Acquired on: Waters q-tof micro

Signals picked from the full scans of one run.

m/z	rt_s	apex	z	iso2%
738.511	269	5.5e3	1	-
804.597	269	3.0e3	-	-
672.498	269	2.5e3	-	-
656.569	269	2.3e3	1	-
874.557	269	1.9e3	-	-
549.490	269	4.8e3	1	-
613.556	269	2.7e3	1	-
719.530	269	2.6e3	-	-
863.564	269	2.1e3	-	-
848.617	269	1.1e4	1	17
602.527	269	2.7e3	-	-
873.582	269	2.5e3	-	-
724.558	269	3.1e3	-	-
758.497	269	2.0e3	-	-
731.602	270	3.5e3	-	-
601.521	270	8.7e3	1	-
764.527	270	7.2e3	-	-
844.586	270	1.9e3	-	-
771.557	270	1.6e3	-	-
728.525	271	1.5e3	-	-
739.562	271	2.5e3	-	-
747.011	271	7.9e3	1	-
698.513	271	4.5e3	-	-
730.580	271	3.5e3	-	-
800.580	271	1.5e3	-	-
819.583	271	8.3e3	-	-
765.534	271	3.5e3	-	-
739.578	271	3.5e3	-	-
756.588	271	3.3e3	1	-
736.523	271	2.0e3	-	-
784.512	272	5.7e3	1	-
506.494	272	7.7e3	1	-
704.562	272	5.6e3	-	-
731.574	272	1.8e3	-	-
691.509	272	1.6e3	-	-
805.623	272	1.6e3	-	-
810.524	272	3.0e3	-	-
789.541	272	7.5e3	-	-
591.537	272	7.3e3	1	-
812.534	272	2.6e3	-	-
830.586	272	1.6e3	-	-
625.521	273	7.4e3	1	-
730.508	273	1.9e3	-	-
809.578	273	1.6e3	-	-
754.541	273	1.1e4	1	-
804.595	273	6.9e3	1	77
730.521	273	2.9e3	1	-
807.616	273	2.8e3	-	-
782.600	273	1.8e3	-	-
813.544	273	1.6e3	-	-
862.557	273	1.6e3	-	-
691.538	273	1.6e3	-	-
736.583	274	2.4e3	-	-
808.570	274	4.8e3	-	-
842.609	274	2.8e3	1	-
849.618	274	2.0e3	-	-
775.532	274	1.4e3	-	-
842.600	274	2.8e3	1	-
769.039	274	1.6e3	-	-
938.595	274	1.5e3	-	-
806.559	274	1.1e4	1	-
937.578	274	3.0e3	1	-
603.532	274	2.0e3	-	-
848.613	275	4.2e3	-	-
741.559	275	1.0e4	-	-
731.601	275	3.1e3	-	-
617.551	275	2.7e3	-	-
831.691	275	2.1e3	1	-
859.591	275	1.7e3	-	-
814.559	275	8.0e3	1	-
844.586	275	3.6e3	1	-
756.537	275	6.3e3	1	-
538.521	275	4.7e3	1	-
882.598	275	2.4e3	1	-
704.533	275	2.3e3	-	-
848.555	275	4.0e3	1	32
722.581	275	3.7e3	1	-
849.571	275	2.9e3	-	-
617.545	275	1.4e3	-	-
911.564	276	4.9e3	-	-
844.595	276	3.4e3	-	-
541.537	276	2.3e3	-	-
718.822	276	1.8e3	-	-
765.524	276	1.7e3	-	-
764.537	276	4.5e3	1	-
872.558	276	2.6e3	1	-
810.887	276	1.6e3	-	-
868.668	276	1.4e3	1	-
863.630	276	2.9e3	-	-
810.870	276	2.4e3	-	-
892.583	276	1.5e3	-	-
602.527	276	1.4e3	-	-
540.536	276	7.0e3	1	-
912.567	276	2.9e3	1	-
738.542	276	1.6e3	1	-
522.599	276	1.4e3	-	-
764.553	277	4.6e3	-	-
779.568	277	2.5e3	-	-
814.614	277	5.1e3	-	-
704.579	277	2.5e3	-	-
